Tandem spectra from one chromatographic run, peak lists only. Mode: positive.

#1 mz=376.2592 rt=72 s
picco 376.2590: 1000
picco 293.1856: 120
picco 57.0710: 114
picco 363.6591: 79
picco 292.2007: 69
picco 273.2419: 60
picco 87.0424: 57
picco 348.7807: 54
picco 184.0725: 54
picco 367.6536: 53

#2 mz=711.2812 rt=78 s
picco 711.2841: 1000
picco 378.1599: 135
picco 207.1366: 98
picco 184.0721: 97
picco 142.0488: 96
picco 645.8897: 82
picco 565.3619: 81
picco 643.3063: 80
picco 581.3231: 68
picco 461.4166: 57

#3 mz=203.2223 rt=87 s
picco 58.0653: 1000
picco 55.0527: 855
picco 90.0394: 408
picco 98.9328: 317
picco 83.0684: 233
picco 200.0619: 210
picco 55.9361: 136

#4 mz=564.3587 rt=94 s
picco 89.0595: 1000
picco 184.0715: 587
picco 137.0460: 438
picco 176.0956: 415
picco 155.0580: 410
picco 564.3568: 397
picco 547.3248: 346
picco 175.0961: 316
picco 74.0588: 274
picco 380.2530: 274

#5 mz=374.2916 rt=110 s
picco 374.2887: 1000
picco 84.0782: 332
picco 149.0581: 327
picco 60.0441: 325
picco 363.6547: 319
picco 139.1083: 308
picco 333.8659: 240
picco 112.0295: 210
picco 333.1788: 207
picco 71.0839: 201

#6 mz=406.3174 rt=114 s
picco 406.3141: 1000
picco 136.0600: 823
picco 137.0469: 370
picco 241.1216: 358
picco 207.0677: 357
picco 351.0519: 356
picco 278.0716: 343
picco 336.0354: 322
picco 163.0599: 280
picco 374.2863: 271

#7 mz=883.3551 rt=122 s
picco 883.3553: 1000
picco 104.1054: 198
picco 827.8690: 176
picco 204.0837: 130
picco 309.1349: 117
picco 586.2731: 94
picco 786.8822: 88
picco 870.3946: 88
picco 860.8349: 82
picco 827.3623: 79

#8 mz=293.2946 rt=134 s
picco 293.2942: 1000
picco 254.2868: 322
picco 106.0626: 292
picco 90.9767: 282
picco 55.0531: 276
picco 95.0844: 272
picco 259.1409: 272
picco 93.0711: 248
picco 217.1936: 181
picco 83.0490: 180

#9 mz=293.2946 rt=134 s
picco 109.0747: 1000
picco 244.2042: 925
picco 55.9332: 594
picco 160.9367: 591
picco 106.0643: 495
picco 190.8847: 493
picco 96.0674: 341

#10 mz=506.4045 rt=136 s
picco 506.4036: 1000
picco 184.0730: 892
picco 80.0536: 344
picco 104.1055: 325
picco 105.1076: 310
picco 97.0997: 256
picco 132.0993: 255
picco 225.1379: 202
picco 149.1309: 174
picco 255.1736: 145

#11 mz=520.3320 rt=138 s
picco 148.0742: 1000
picco 282.2370: 927
picco 59.0491: 899
picco 184.0717: 736
picco 146.9671: 704
picco 243.1224: 533
picco 149.0596: 526
picco 121.0994: 505
picco 133.0880: 453
picco 152.0556: 415

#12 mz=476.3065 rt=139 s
picco 89.0601: 1000
picco 133.0856: 922
picco 184.0713: 728
picco 73.0646: 551
picco 83.0841: 524
picco 343.2253: 378
picco 131.0693: 366
picco 134.0888: 330
picco 425.7921: 308
picco 450.0579: 291

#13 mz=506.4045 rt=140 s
picco 506.4067: 1000
picco 199.1400: 276
picco 184.0746: 270
picco 460.3792: 267
picco 104.1075: 264
picco 429.1714: 261
picco 306.1659: 238
picco 71.0839: 234
picco 199.1280: 208
picco 419.2187: 162

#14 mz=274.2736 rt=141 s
picco 274.2697: 1000
picco 235.2130: 758
picco 93.0517: 537
picco 213.2389: 537
picco 257.8006: 442
picco 88.0731: 390
picco 176.1417: 363
picco 213.0641: 352
picco 256.2578: 301
picco 172.8596: 286

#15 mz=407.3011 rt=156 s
picco 137.0459: 1000
picco 107.0742: 120
picco 92.0505: 112
picco 138.0240: 106
picco 124.1002: 102
picco 119.0357: 101
picco 160.0746: 93
picco 181.0818: 91
picco 138.0488: 86
picco 59.0498: 84

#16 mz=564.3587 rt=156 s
picco 89.0597: 1000
picco 133.0845: 540
picco 115.0717: 372
picco 184.0754: 370
picco 503.3049: 295
picco 90.9754: 280
picco 266.1679: 279
picco 283.7217: 229
picco 423.3450: 201
picco 265.1658: 200

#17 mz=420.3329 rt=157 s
picco 136.0603: 1000
picco 420.3352: 968
picco 329.2159: 492
picco 239.1234: 478
picco 80.0540: 445
picco 102.0688: 391
picco 184.0714: 365
picco 128.0773: 290
picco 128.1159: 204
picco 163.0624: 203

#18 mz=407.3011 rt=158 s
picco 137.0460: 1000
picco 138.0449: 145
picco 184.0730: 116
picco 407.3035: 68
picco 59.0475: 58
picco 133.0841: 52
picco 67.0552: 51
picco 330.1365: 49
picco 248.1158: 48
picco 258.1452: 45

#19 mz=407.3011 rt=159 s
picco 137.0458: 1000
picco 138.0483: 102
picco 184.0731: 67
picco 70.0635: 48
picco 83.0839: 45
picco 105.0705: 45
picco 165.1241: 44
picco 207.1087: 41
picco 197.0962: 38
picco 81.0701: 37

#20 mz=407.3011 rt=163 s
picco 137.0462: 1000
picco 110.0346: 180
picco 119.0339: 169
picco 202.8895: 83
picco 136.0982: 82
picco 93.0585: 78
picco 106.0682: 77
picco 111.0368: 61
picco 147.0981: 55
picco 94.0382: 52

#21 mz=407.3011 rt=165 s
picco 137.0451: 1000
picco 184.0703: 141
picco 407.2999: 133
picco 81.0689: 115
picco 328.1950: 63
picco 71.0488: 58
picco 300.2034: 51
picco 389.2963: 49
picco 71.0870: 48
picco 195.1200: 43

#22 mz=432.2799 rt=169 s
picco 133.0864: 1000
picco 184.0710: 471
picco 361.2832: 422
picco 378.2397: 420
picco 241.1041: 321
picco 191.0656: 260
picco 148.0386: 258
picco 316.1801: 201
picco 241.1544: 191
picco 178.1295: 180

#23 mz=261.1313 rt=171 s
picco 84.9575: 1000
picco 130.0641: 944
picco 82.9800: 798
picco 165.0463: 773
picco 96.0520: 469
picco 129.8799: 458
picco 142.9371: 395
picco 186.9310: 359
picco 165.0705: 171
picco 188.0587: 83

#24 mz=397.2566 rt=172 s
picco 397.2589: 1000
picco 184.0729: 425
picco 86.0943: 387
picco 379.2006: 327
picco 155.1073: 242
picco 97.0627: 207
picco 71.0841: 205
picco 306.8952: 198
picco 55.0526: 165
picco 277.1583: 160

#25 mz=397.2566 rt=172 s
picco 100.0589: 1000
picco 80.0630: 951
picco 79.0561: 917
picco 60.0817: 826
picco 93.0685: 765
picco 161.0967: 718
picco 183.8701: 548
picco 120.0805: 490
picco 160.0735: 433
picco 51.9387: 384

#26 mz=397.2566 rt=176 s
picco 397.2575: 1000
picco 184.0734: 325
picco 239.1460: 160
picco 357.1705: 151
picco 159.0250: 150
picco 166.0600: 134
picco 381.2498: 102
picco 323.1447: 85
picco 333.8145: 82
picco 107.0837: 79

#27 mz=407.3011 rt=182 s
picco 137.0451: 1000
picco 184.0727: 189
picco 83.0868: 146
picco 244.0963: 146
picco 407.3005: 137
picco 69.0711: 110
picco 253.2480: 106
picco 231.0528: 99
picco 133.0663: 81
picco 138.0484: 78

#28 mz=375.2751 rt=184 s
picco 137.0461: 1000
picco 85.0654: 965
picco 363.3201: 955
picco 83.0830: 830
picco 323.3080: 818
picco 351.9537: 752
picco 219.1099: 655
picco 259.0789: 567
picco 257.1526: 506
picco 184.0721: 484

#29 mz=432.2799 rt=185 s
picco 89.0596: 1000
picco 133.0853: 549
picco 184.0727: 300
picco 243.8585: 260
picco 377.0582: 255
picco 388.3136: 241
picco 135.0828: 197
picco 175.0942: 187
picco 129.0215: 157
picco 255.8716: 155

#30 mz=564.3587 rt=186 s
picco 184.0734: 1000
picco 89.0610: 975
picco 133.0859: 802
picco 104.1059: 520
picco 178.1135: 278
picco 175.0952: 255
picco 564.3590: 231
picco 231.9976: 215
picco 425.6632: 159
picco 356.1550: 141

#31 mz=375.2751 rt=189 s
picco 137.0463: 1000
picco 332.8272: 224
picco 94.0400: 213
picco 131.0838: 198
picco 85.0999: 177
picco 318.8491: 140
picco 184.0726: 126
picco 133.0885: 116
picco 73.0275: 116
picco 332.2756: 97

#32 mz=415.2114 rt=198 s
picco 119.0849: 1000
picco 184.0729: 313
picco 89.0586: 251
picco 135.0795: 177
picco 400.3023: 157
picco 144.0723: 142
picco 69.0321: 127
picco 305.0947: 107
picco 121.0918: 93
picco 340.8075: 80

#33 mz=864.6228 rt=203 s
picco 864.6277: 1000
picco 87.0439: 775
picco 835.1167: 605
picco 759.9611: 576
picco 177.1113: 523
picco 680.4060: 488
picco 745.3209: 464
picco 435.2303: 427
picco 129.0071: 391
picco 814.8564: 383

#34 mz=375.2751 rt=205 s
picco 137.0443: 1000
picco 55.0548: 421
picco 349.7462: 236
picco 290.1678: 231
picco 132.0878: 200
picco 272.2351: 190
picco 202.0839: 179
picco 348.0380: 178
picco 107.0471: 164
picco 336.8428: 157

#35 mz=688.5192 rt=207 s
picco 688.5170: 1000
picco 503.3068: 773
picco 89.0596: 751
picco 184.0730: 573
picco 504.3104: 400
picco 133.0834: 316
picco 327.1930: 209
picco 243.1498: 200
picco 177.1120: 169
picco 639.3926: 152

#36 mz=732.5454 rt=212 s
picco 732.5462: 1000
picco 89.0593: 767
picco 309.1895: 417
picco 177.1128: 385
picco 184.0726: 378
picco 133.0859: 311
picco 547.3306: 267
picco 548.3421: 232
picco 221.1371: 208
picco 73.0637: 202

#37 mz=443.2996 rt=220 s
picco 443.2995: 1000
picco 411.2709: 119
picco 184.0727: 91
picco 133.0863: 85
picco 383.6964: 42
picco 128.1159: 40
picco 111.0831: 38
picco 369.7990: 38
picco 413.2746: 36
picco 285.1733: 32

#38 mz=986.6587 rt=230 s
picco 986.6595: 1000
picco 89.0596: 356
picco 133.0856: 209
picco 177.1142: 176
picco 175.0957: 141
picco 87.0425: 129
picco 247.2038: 119
picco 120.0794: 84
picco 733.8817: 83
picco 984.1403: 83

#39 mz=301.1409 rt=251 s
picco 71.0839: 1000
picco 301.1440: 895
picco 199.1097: 797
picco 173.1289: 764
picco 69.0695: 698
picco 240.2291: 697
picco 231.1571: 552
picco 269.0217: 517
picco 274.0961: 253
picco 84.9592: 249

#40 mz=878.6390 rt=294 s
picco 878.6397: 1000
picco 133.0846: 383
picco 177.1107: 364
picco 679.4091: 238
picco 415.2493: 141
picco 184.0724: 136
picco 89.0601: 134
picco 680.4160: 126
picco 265.1725: 102
picco 350.8801: 92

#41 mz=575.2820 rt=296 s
picco 575.2862: 1000
picco 133.0851: 122
picco 102.0665: 121
picco 184.0732: 119
picco 563.1348: 116
picco 352.2581: 99
picco 329.1636: 99
picco 205.1207: 92
picco 393.3307: 86
picco 57.0686: 85

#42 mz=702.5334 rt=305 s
picco 702.5362: 1000
picco 503.3058: 980
picco 133.0851: 840
picco 89.0597: 511
picco 184.0736: 405
picco 177.1133: 334
picco 504.3067: 287
picco 221.1368: 147
picco 505.3114: 110
picco 134.0907: 96

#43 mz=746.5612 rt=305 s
picco 184.0737: 1000
picco 547.3338: 284
picco 133.0847: 255
picco 331.1129: 185
picco 221.1376: 174
picco 660.3679: 169
picco 177.1104: 166
picco 738.9549: 116
picco 675.0271: 113
picco 327.2063: 110

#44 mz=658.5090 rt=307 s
picco 459.2775: 1000
picco 89.0594: 523
picco 133.0856: 446
picco 184.0729: 352
picco 177.1111: 308
picco 460.2831: 299
picco 658.5051: 281
picco 197.1251: 88
picco 221.1364: 87
picco 641.4894: 78

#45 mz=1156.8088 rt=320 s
picco 1156.8125: 1000
picco 177.1113: 271
picco 133.0857: 251
picco 83.0752: 171
picco 89.0587: 168
picco 175.0979: 164
picco 221.1346: 149
picco 944.5765: 126
picco 1150.0702: 125
picco 467.2042: 100

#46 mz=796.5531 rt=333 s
picco 796.5536: 1000
picco 184.0713: 305
picco 738.4628: 169
picco 359.2286: 131
picco 613.5491: 85
picco 794.3646: 78
picco 86.0966: 76
picco 141.0918: 74
picco 611.5433: 72
picco 718.3375: 70

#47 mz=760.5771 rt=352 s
picco 184.0728: 1000
picco 760.5734: 922
picco 89.0590: 476
picco 548.3297: 373
picco 221.1364: 293
picco 547.3261: 270
picco 175.0956: 250
picco 177.1123: 244
picco 131.0688: 243
picco 646.9549: 239

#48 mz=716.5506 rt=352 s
picco 503.3049: 1000
picco 716.5508: 724
picco 133.0854: 634
picco 184.0727: 629
picco 89.0603: 449
picco 177.1121: 203
picco 504.3036: 160
picco 90.0632: 159
picco 694.3823: 149
picco 328.0104: 147

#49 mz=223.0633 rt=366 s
picco 190.9980: 1000
picco 121.0520: 769
picco 167.0718: 762
picco 83.0501: 758
picco 133.0092: 589
picco 69.0684: 586
picco 83.0706: 391
picco 160.9536: 388
picco 118.0708: 335
picco 121.0122: 297

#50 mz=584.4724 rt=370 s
picco 133.0853: 1000
picco 371.2305: 847
picco 184.0721: 726
picco 89.0605: 600
picco 177.1135: 471
picco 584.4679: 371
picco 324.8625: 313
picco 127.1471: 302
picco 372.2357: 252
picco 199.1238: 248

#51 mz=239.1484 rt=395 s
picco 71.0840: 1000
picco 69.0683: 578
picco 89.0590: 550
picco 177.1612: 384
picco 143.0861: 369

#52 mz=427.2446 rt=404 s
picco 184.0735: 1000
picco 301.1395: 620
picco 427.2386: 424
picco 412.0819: 267
picco 124.9970: 264
picco 221.1552: 258
picco 407.8552: 236
picco 285.2174: 213
picco 232.1755: 209
picco 189.0159: 177

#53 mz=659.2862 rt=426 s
picco 659.2886: 1000
picco 184.0738: 452
picco 237.0733: 128
picco 166.0891: 126
picco 96.0528: 121
picco 340.1676: 105
picco 397.2129: 102
picco 460.2815: 99
picco 244.1544: 94
picco 95.0495: 91

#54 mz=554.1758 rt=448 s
picco 355.0691: 1000
picco 223.0630: 656
picco 371.1008: 547
picco 356.0711: 392
picco 357.0687: 227
picco 372.1009: 204
picco 373.0976: 180
picco 73.0463: 174
picco 266.9981: 172
picco 358.0675: 135

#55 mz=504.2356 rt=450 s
picco 250.1251: 1000
picco 251.1272: 254
picco 176.1445: 111
picco 73.0642: 97
picco 252.1263: 76
picco 200.1070: 50
picco 208.1707: 45
picco 136.1117: 38
picco 119.0850: 31
picco 132.0875: 30

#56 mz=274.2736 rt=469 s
picco 217.1809: 1000
picco 87.0415: 898
picco 57.0687: 760
picco 272.2359: 632
picco 59.0501: 572
picco 259.0998: 461
picco 203.1757: 457
picco 149.0925: 415
picco 172.1150: 324
picco 212.2343: 276

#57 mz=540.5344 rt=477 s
picco 540.5355: 1000
picco 256.2621: 206
picco 311.2956: 194
picco 89.0580: 93
picco 160.0935: 90
picco 321.2878: 89
picco 90.0610: 88
picco 177.1081: 83
picco 184.0710: 82
picco 284.2903: 80

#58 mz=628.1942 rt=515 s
picco 371.1003: 1000
picco 355.0682: 644
picco 223.0628: 388
picco 133.0858: 322
picco 207.0343: 302
picco 356.0714: 294
picco 341.0148: 293
picco 184.0720: 216
picco 298.0783: 213
picco 97.0995: 181

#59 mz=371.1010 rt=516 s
picco 89.0597: 1000
picco 149.0332: 334
picco 73.0461: 295
picco 268.9991: 275
picco 267.9955: 258
picco 95.0841: 238
picco 268.2596: 235
picco 215.1745: 220
picco 281.0503: 193
picco 75.0405: 170

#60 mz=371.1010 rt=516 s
picco 73.0469: 1000
picco 74.0475: 306
picco 79.0524: 248
picco 266.9947: 208
picco 265.0195: 198
picco 178.9641: 174
picco 85.0266: 168
picco 83.0843: 165
picco 105.0682: 155
picco 268.9996: 154

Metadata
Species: Tunicata
Mass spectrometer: 6545 Q-TOF LC/MS
Preparation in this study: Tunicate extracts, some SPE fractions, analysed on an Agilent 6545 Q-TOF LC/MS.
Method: Agilent 6545 Q-TOF LC/MS
Material: tunicate
Project: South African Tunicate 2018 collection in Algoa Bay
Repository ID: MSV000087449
